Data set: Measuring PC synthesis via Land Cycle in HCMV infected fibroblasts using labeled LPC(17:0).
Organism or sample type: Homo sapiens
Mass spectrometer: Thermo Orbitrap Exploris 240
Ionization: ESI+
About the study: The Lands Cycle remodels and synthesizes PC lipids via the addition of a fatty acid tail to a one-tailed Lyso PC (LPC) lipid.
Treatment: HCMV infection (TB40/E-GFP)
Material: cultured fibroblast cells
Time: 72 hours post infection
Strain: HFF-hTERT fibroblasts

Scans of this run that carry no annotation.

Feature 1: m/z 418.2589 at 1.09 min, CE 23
n | mz | I(rel)
---: | ---: | ---:
1 | 330.341 | 1000
2 | 214.145 | 976
3 | 68.040 | 949
4 | 88.978 | 942
5 | 280.284 | 893
6 | 228.970 | 869
7 | 204.149 | 790

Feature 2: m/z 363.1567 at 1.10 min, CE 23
n | mz | I(rel)
---: | ---: | ---:
1 | 363.156 | 1000
2 | 92.111 | 214
3 | 90.018 | 208
4 | 354.840 | 206
5 | 117.916 | 197
6 | 52.064 | 181
7 | 99.944 | 180
8 | 66.949 | 177

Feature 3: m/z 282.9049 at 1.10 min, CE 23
n | mz | I(rel)
---: | ---: | ---:
1 | 202.090 | 1000
2 | 199.035 | 634
3 | 88.978 | 513
4 | 249.905 | 475

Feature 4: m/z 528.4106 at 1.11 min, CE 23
n | mz | I(rel)
---: | ---: | ---:
1 | 228.971 | 1000
2 | 88.978 | 999
3 | 83.951 | 768
4 | 87.891 | 722
5 | 329.901 | 710

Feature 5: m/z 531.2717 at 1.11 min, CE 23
n | mz | I(rel)
---: | ---: | ---:
1 | 531.271 | 1000
2 | 520.027 | 215
3 | 224.765 | 171
4 | 61.935 | 155

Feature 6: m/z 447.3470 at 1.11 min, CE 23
n | mz | I(rel)
---: | ---: | ---:
1 | 429.145 | 1000
2 | 317.093 | 700
3 | 123.914 | 675
4 | 117.008 | 661
5 | 378.435 | 654
6 | 308.319 | 647
7 | 397.319 | 638
8 | 252.040 | 637
9 | 89.049 | 627
10 | 297.044 | 602
11 | 149.896 | 586
12 | 139.964 | 576

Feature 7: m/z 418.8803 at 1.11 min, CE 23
n | mz | I(rel)
---: | ---: | ---:
1 | 307.954 | 1000
2 | 167.180 | 968
3 | 314.055 | 914
4 | 219.073 | 913
5 | 322.741 | 875

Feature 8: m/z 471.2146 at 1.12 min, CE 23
n | mz | I(rel)
---: | ---: | ---:
1 | 471.215 | 1000
2 | 245.927 | 121
3 | 64.906 | 112
4 | 386.330 | 110
5 | 317.125 | 102
6 | 85.032 | 101

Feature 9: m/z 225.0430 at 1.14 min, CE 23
n | mz | I(rel)
---: | ---: | ---:
1 | 225.042 | 1000
2 | 186.181 | 205
3 | 149.853 | 203
4 | 80.872 | 175

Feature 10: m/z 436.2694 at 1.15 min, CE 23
n | mz | I(rel)
---: | ---: | ---:
1 | 228.970 | 1000
2 | 277.323 | 854
3 | 143.131 | 777
4 | 145.053 | 732
5 | 221.953 | 730
6 | 140.156 | 716
7 | 163.833 | 672
8 | 245.157 | 652
9 | 50.937 | 646
10 | 415.141 | 641
11 | 183.114 | 608
12 | 335.995 | 598

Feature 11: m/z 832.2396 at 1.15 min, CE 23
n | mz | I(rel)
---: | ---: | ---:
1 | 355.070 | 1000
2 | 299.061 | 380
3 | 239.095 | 214
4 | 415.037 | 163
5 | 221.085 | 147
6 | 429.088 | 119
7 | 359.029 | 113
8 | 281.053 | 105
9 | 503.108 | 102
10 | 149.045 | 92
11 | 107.967 | 79
12 | 245.096 | 76
13 | 408.876 | 75
14 | 254.144 | 72
15 | 624.396 | 72
16 | 354.419 | 63
17 | 155.951 | 61

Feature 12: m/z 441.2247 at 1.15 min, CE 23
n | mz | I(rel)
---: | ---: | ---:
1 | 441.224 | 1000
2 | 85.140 | 48
3 | 67.678 | 40
4 | 133.283 | 38
5 | 140.802 | 38
6 | 88.656 | 37
7 | 70.420 | 37
8 | 103.223 | 36
9 | 148.639 | 35
10 | 68.588 | 35
11 | 73.437 | 35

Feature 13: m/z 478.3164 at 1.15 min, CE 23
n | mz | I(rel)
---: | ---: | ---:
1 | 81.555 | 1000
2 | 124.690 | 901
3 | 353.292 | 896
4 | 285.562 | 878
5 | 72.212 | 835
6 | 119.639 | 810
7 | 68.704 | 782
8 | 143.290 | 773
9 | 194.488 | 761
10 | 77.973 | 754

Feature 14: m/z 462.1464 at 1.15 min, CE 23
n | mz | I(rel)
---: | ---: | ---:
1 | 202.089 | 1000
2 | 88.978 | 583
3 | 258.808 | 497
4 | 187.973 | 459

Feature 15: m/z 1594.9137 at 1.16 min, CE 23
n | mz | I(rel)
---: | ---: | ---:
1 | 717.925 | 1000
2 | 238.366 | 966
3 | 201.745 | 963
4 | 228.960 | 939
5 | 205.067 | 824
6 | 195.377 | 814

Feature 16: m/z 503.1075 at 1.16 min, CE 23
n | mz | I(rel)
---: | ---: | ---:
1 | 299.062 | 1000
2 | 415.037 | 647
3 | 281.051 | 378
4 | 503.107 | 329
5 | 496.264 | 267
6 | 185.107 | 260
7 | 158.096 | 241
8 | 60.899 | 216
9 | 126.979 | 212
10 | 440.500 | 209

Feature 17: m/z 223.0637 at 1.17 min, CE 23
n | mz | I(rel)
---: | ---: | ---:
1 | 223.064 | 1000
2 | 185.674 | 150
3 | 56.294 | 135
4 | 167.710 | 130
5 | 184.890 | 129
6 | 111.667 | 126
7 | 82.594 | 125
8 | 216.432 | 117

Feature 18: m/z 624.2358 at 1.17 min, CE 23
n | mz | I(rel)
---: | ---: | ---:
1 | 69.103 | 1000
2 | 80.886 | 997
3 | 570.491 | 960
4 | 219.023 | 928

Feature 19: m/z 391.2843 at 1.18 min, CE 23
n | mz | I(rel)
---: | ---: | ---:
1 | 202.089 | 1000
2 | 94.107 | 681
3 | 299.129 | 640
4 | 89.897 | 546
5 | 225.805 | 506

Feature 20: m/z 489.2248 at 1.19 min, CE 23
n | mz | I(rel)
---: | ---: | ---:
1 | 489.225 | 1000
2 | 202.089 | 89
3 | 75.901 | 50
4 | 209.261 | 46
5 | 93.856 | 44
6 | 211.915 | 41

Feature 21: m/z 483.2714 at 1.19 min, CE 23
n | mz | I(rel)
---: | ---: | ---:
1 | 483.272 | 1000
2 | 202.089 | 154
3 | 228.965 | 97
4 | 394.122 | 80
5 | 213.749 | 76
6 | 331.296 | 72
7 | 61.953 | 71
8 | 152.859 | 71
9 | 150.161 | 70

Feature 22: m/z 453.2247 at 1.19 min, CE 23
n | mz | I(rel)
---: | ---: | ---:
1 | 453.226 | 1000
2 | 202.089 | 328
3 | 228.974 | 262
4 | 228.961 | 214
5 | 115.911 | 157
6 | 223.062 | 155

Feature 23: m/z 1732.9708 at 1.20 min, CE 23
n | mz | I(rel)
---: | ---: | ---:
1 | 195.038 | 1000
2 | 479.035 | 987
3 | 194.734 | 975

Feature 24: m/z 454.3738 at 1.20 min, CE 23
n | mz | I(rel)
---: | ---: | ---:
1 | 348.810 | 1000
2 | 161.885 | 819
3 | 198.181 | 813
4 | 299.883 | 792
5 | 325.131 | 781
6 | 62.996 | 781
7 | 148.995 | 757
8 | 108.983 | 735

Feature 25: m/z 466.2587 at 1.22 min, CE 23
n | mz | I(rel)
---: | ---: | ---:
1 | 202.089 | 1000
2 | 355.293 | 521
3 | 229.789 | 517
4 | 307.045 | 505
5 | 293.302 | 490
6 | 217.796 | 486
7 | 100.019 | 468
8 | 250.783 | 459
9 | 360.662 | 458

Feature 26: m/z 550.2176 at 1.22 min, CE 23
n | mz | I(rel)
---: | ---: | ---:
1 | 228.363 | 1000
2 | 336.597 | 889
3 | 82.945 | 816
4 | 305.094 | 812
5 | 228.396 | 805
6 | 166.692 | 772
7 | 524.036 | 759
8 | 92.486 | 742
9 | 338.509 | 720
10 | 66.335 | 679

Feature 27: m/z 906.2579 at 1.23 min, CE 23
n | mz | I(rel)
---: | ---: | ---:
1 | 355.070 | 1000
2 | 429.088 | 770
3 | 281.131 | 419
4 | 381.338 | 405
5 | 836.813 | 392
6 | 97.078 | 388
7 | 118.133 | 384
8 | 481.994 | 364

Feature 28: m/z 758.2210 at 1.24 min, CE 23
n | mz | I(rel)
---: | ---: | ---:
1 | 299.062 | 1000
2 | 429.088 | 559
3 | 503.107 | 520
4 | 355.069 | 501
5 | 415.036 | 432
6 | 281.051 | 353
7 | 359.029 | 310
8 | 239.096 | 200
9 | 221.085 | 135
10 | 149.045 | 133
11 | 225.043 | 122
12 | 202.089 | 107
13 | 341.019 | 83
14 | 80.948 | 78
15 | 167.055 | 73
16 | 758.224 | 70
17 | 271.113 | 70
18 | 89.058 | 65

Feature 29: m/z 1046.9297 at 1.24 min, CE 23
n | mz | I(rel)
---: | ---: | ---:
1 | 228.964 | 1000
2 | 988.870 | 789
3 | 484.013 | 716
4 | 156.120 | 646
5 | 139.077 | 616

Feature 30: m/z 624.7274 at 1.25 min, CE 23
n | mz | I(rel)
---: | ---: | ---:
1 | 228.960 | 1000
2 | 158.992 | 388
3 | 443.887 | 370
4 | 239.096 | 369
5 | 567.800 | 361
6 | 135.039 | 341
7 | 506.942 | 338
8 | 174.999 | 332
9 | 143.896 | 327

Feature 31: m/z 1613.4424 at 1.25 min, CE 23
n | mz | I(rel)
---: | ---: | ---:
1 | 1401.277 | 1000
2 | 251.624 | 899
3 | 997.971 | 898
4 | 450.007 | 838
5 | 472.901 | 835
6 | 1102.537 | 801
7 | 206.517 | 776
8 | 405.771 | 771
9 | 261.355 | 760

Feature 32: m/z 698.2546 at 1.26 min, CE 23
n | mz | I(rel)
---: | ---: | ---:
1 | 168.980 | 1000
2 | 73.964 | 894
3 | 301.986 | 847
4 | 256.126 | 812
5 | 256.940 | 805
6 | 114.922 | 798
7 | 238.197 | 770
8 | 112.111 | 761
9 | 377.408 | 758

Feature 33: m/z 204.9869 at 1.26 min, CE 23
n | mz | I(rel)
---: | ---: | ---:
1 | 204.987 | 1000
2 | 88.978 | 327
3 | 49.043 | 113
4 | 73.019 | 111
5 | 173.088 | 109
6 | 65.998 | 105
7 | 89.889 | 87

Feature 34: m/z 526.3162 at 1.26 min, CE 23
n | mz | I(rel)
---: | ---: | ---:
1 | 228.959 | 1000
2 | 228.974 | 961
3 | 74.929 | 414
4 | 380.823 | 409
5 | 473.798 | 366
6 | 157.921 | 361

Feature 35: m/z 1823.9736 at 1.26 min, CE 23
n | mz | I(rel)
---: | ---: | ---:
1 | 228.968 | 1000
2 | 202.089 | 507
3 | 202.066 | 452
4 | 944.222 | 316
5 | 789.282 | 263
6 | 161.518 | 262
7 | 341.983 | 252
8 | 180.970 | 244
9 | 421.344 | 241
10 | 294.584 | 241
11 | 161.527 | 240
12 | 428.501 | 238
13 | 156.887 | 236

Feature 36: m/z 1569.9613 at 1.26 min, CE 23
n | mz | I(rel)
---: | ---: | ---:
1 | 614.685 | 1000
2 | 980.636 | 972
3 | 484.886 | 920

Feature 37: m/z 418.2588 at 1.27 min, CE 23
n | mz | I(rel)
---: | ---: | ---:
1 | 88.978 | 1000
2 | 228.966 | 873
3 | 259.837 | 757
4 | 156.995 | 744
5 | 239.896 | 720
6 | 191.116 | 719

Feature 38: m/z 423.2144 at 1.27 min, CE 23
n | mz | I(rel)
---: | ---: | ---:
1 | 423.214 | 1000
2 | 202.089 | 104
3 | 54.923 | 61
4 | 172.077 | 59
5 | 53.999 | 59
6 | 344.744 | 57

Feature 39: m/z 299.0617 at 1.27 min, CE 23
n | mz | I(rel)
---: | ---: | ---:
1 | 203.085 | 1000
2 | 228.966 | 341
3 | 225.129 | 299
4 | 144.953 | 198

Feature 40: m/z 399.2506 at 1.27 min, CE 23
n | mz | I(rel)
---: | ---: | ---:
1 | 202.078 | 1000
2 | 51.996 | 249
3 | 171.090 | 214
4 | 297.336 | 212
5 | 83.967 | 207

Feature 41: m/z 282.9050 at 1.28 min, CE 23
n | mz | I(rel)
---: | ---: | ---:
1 | 202.078 | 1000
2 | 171.049 | 171
3 | 253.005 | 165
4 | 188.807 | 161
5 | 60.965 | 153

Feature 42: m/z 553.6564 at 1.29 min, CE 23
n | mz | I(rel)
---: | ---: | ---:
1 | 202.078 | 1000
2 | 520.066 | 182
3 | 536.229 | 182
4 | 326.381 | 175
5 | 158.847 | 160
6 | 360.119 | 160
7 | 454.084 | 154
8 | 391.753 | 152

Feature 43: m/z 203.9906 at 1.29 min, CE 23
n | mz | I(rel)
---: | ---: | ---:
1 | 203.991 | 1000
2 | 202.078 | 789
3 | 54.927 | 148
4 | 78.952 | 146
5 | 102.039 | 139
6 | 95.019 | 134
7 | 104.982 | 134

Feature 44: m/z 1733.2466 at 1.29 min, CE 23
n | mz | I(rel)
---: | ---: | ---:
1 | 202.078 | 1000
2 | 1317.719 | 313
3 | 336.304 | 267

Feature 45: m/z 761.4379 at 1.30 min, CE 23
n | mz | I(rel)
---: | ---: | ---:
1 | 202.078 | 1000
2 | 299.063 | 503
3 | 300.062 | 281
4 | 355.070 | 277
5 | 228.971 | 222
6 | 202.239 | 212
7 | 164.921 | 207
8 | 504.105 | 192
9 | 80.948 | 188
10 | 217.105 | 184
11 | 94.113 | 178
12 | 182.931 | 164
13 | 80.874 | 156

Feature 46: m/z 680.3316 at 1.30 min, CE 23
n | mz | I(rel)
---: | ---: | ---:
1 | 202.078 | 1000
2 | 107.111 | 191
3 | 311.744 | 188
4 | 258.792 | 186
5 | 194.969 | 179
6 | 357.151 | 172
7 | 452.951 | 169
8 | 258.774 | 169
9 | 203.934 | 165
10 | 285.932 | 159
11 | 287.181 | 152

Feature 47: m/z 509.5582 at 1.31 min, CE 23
n | mz | I(rel)
---: | ---: | ---:
1 | 202.078 | 1000
2 | 97.073 | 149
3 | 55.937 | 145
4 | 470.122 | 143
5 | 62.938 | 139
6 | 120.123 | 134

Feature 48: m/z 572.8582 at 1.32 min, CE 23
n | mz | I(rel)
---: | ---: | ---:
1 | 202.078 | 1000
2 | 89.060 | 259
3 | 368.805 | 241
4 | 356.403 | 200
5 | 172.147 | 198
6 | 545.663 | 195
7 | 73.907 | 184

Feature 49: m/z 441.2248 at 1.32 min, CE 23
n | mz | I(rel)
---: | ---: | ---:
1 | 441.224 | 1000
2 | 202.066 | 65
3 | 261.527 | 43
4 | 144.465 | 41
5 | 118.805 | 38
6 | 157.796 | 36
7 | 153.068 | 36
8 | 55.205 | 33
9 | 57.623 | 33
10 | 54.244 | 32
11 | 59.426 | 32

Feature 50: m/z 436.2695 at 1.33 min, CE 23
n | mz | I(rel)
---: | ---: | ---:
1 | 228.962 | 1000
2 | 385.747 | 490
3 | 391.943 | 474
4 | 395.395 | 450
5 | 118.893 | 440

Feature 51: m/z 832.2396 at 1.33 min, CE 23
n | mz | I(rel)
---: | ---: | ---:
1 | 355.070 | 1000
2 | 299.063 | 341
3 | 415.037 | 237
4 | 429.089 | 220
5 | 239.096 | 175
6 | 281.051 | 167
7 | 221.085 | 131
8 | 359.029 | 122
9 | 455.393 | 111
10 | 305.854 | 108
11 | 417.325 | 105
12 | 104.127 | 102
13 | 115.983 | 102
14 | 210.096 | 101
15 | 126.845 | 97
16 | 225.910 | 96
17 | 306.312 | 94
18 | 213.834 | 92

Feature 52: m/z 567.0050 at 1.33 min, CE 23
n | mz | I(rel)
---: | ---: | ---:
1 | 500.684 | 1000
2 | 244.802 | 984
3 | 184.236 | 920
4 | 211.789 | 885
5 | 121.125 | 844
6 | 89.068 | 812

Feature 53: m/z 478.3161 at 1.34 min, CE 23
n | mz | I(rel)
---: | ---: | ---:
1 | 100.968 | 1000
2 | 77.997 | 944
3 | 228.964 | 920
4 | 80.075 | 902
5 | 300.085 | 835

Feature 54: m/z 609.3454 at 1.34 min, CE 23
n | mz | I(rel)
---: | ---: | ---:
1 | 355.070 | 1000
2 | 221.084 | 166
3 | 239.095 | 149
4 | 415.036 | 103
5 | 224.866 | 97
6 | 195.127 | 96
7 | 524.302 | 94
8 | 102.882 | 91
9 | 399.380 | 90
10 | 79.954 | 89
11 | 489.055 | 88
12 | 343.903 | 84
13 | 206.760 | 82
14 | 542.735 | 80
15 | 83.010 | 77

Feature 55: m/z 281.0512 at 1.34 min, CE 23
n | mz | I(rel)
---: | ---: | ---:
1 | 281.051 | 1000
2 | 202.089 | 697
3 | 71.093 | 360
4 | 111.928 | 327

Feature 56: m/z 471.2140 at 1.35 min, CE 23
n | mz | I(rel)
---: | ---: | ---:
1 | 471.214 | 1000
2 | 202.089 | 272
3 | 228.964 | 176
4 | 245.115 | 151
5 | 331.153 | 148
6 | 133.844 | 129
7 | 232.853 | 128

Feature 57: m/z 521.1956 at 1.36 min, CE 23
n | mz | I(rel)
---: | ---: | ---:
1 | 228.968 | 1000
2 | 148.839 | 838
3 | 319.059 | 729
4 | 307.977 | 722
5 | 485.057 | 720

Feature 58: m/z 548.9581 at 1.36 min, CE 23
n | mz | I(rel)
---: | ---: | ---:
1 | 76.128 | 1000
2 | 71.916 | 957
3 | 113.503 | 927
4 | 166.606 | 911
5 | 122.174 | 900
6 | 77.218 | 875
7 | 166.418 | 807
8 | 92.007 | 802
9 | 125.868 | 798
10 | 92.184 | 778
11 | 65.568 | 760

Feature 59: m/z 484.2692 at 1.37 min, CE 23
n | mz | I(rel)
---: | ---: | ---:
1 | 484.274 | 1000
2 | 202.089 | 417
3 | 228.969 | 267
4 | 446.050 | 232
5 | 91.063 | 226
6 | 450.897 | 218
7 | 359.023 | 209
8 | 277.744 | 205
9 | 113.994 | 198
10 | 66.883 | 197
11 | 385.774 | 193
12 | 192.823 | 193
13 | 60.089 | 189
14 | 149.111 | 186
15 | 335.341 | 175

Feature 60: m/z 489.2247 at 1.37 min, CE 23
n | mz | I(rel)
---: | ---: | ---:
1 | 489.224 | 1000
2 | 202.089 | 94
3 | 446.435 | 55
4 | 81.980 | 53
5 | 451.791 | 52
6 | 429.963 | 49
7 | 96.909 | 45
8 | 130.823 | 45
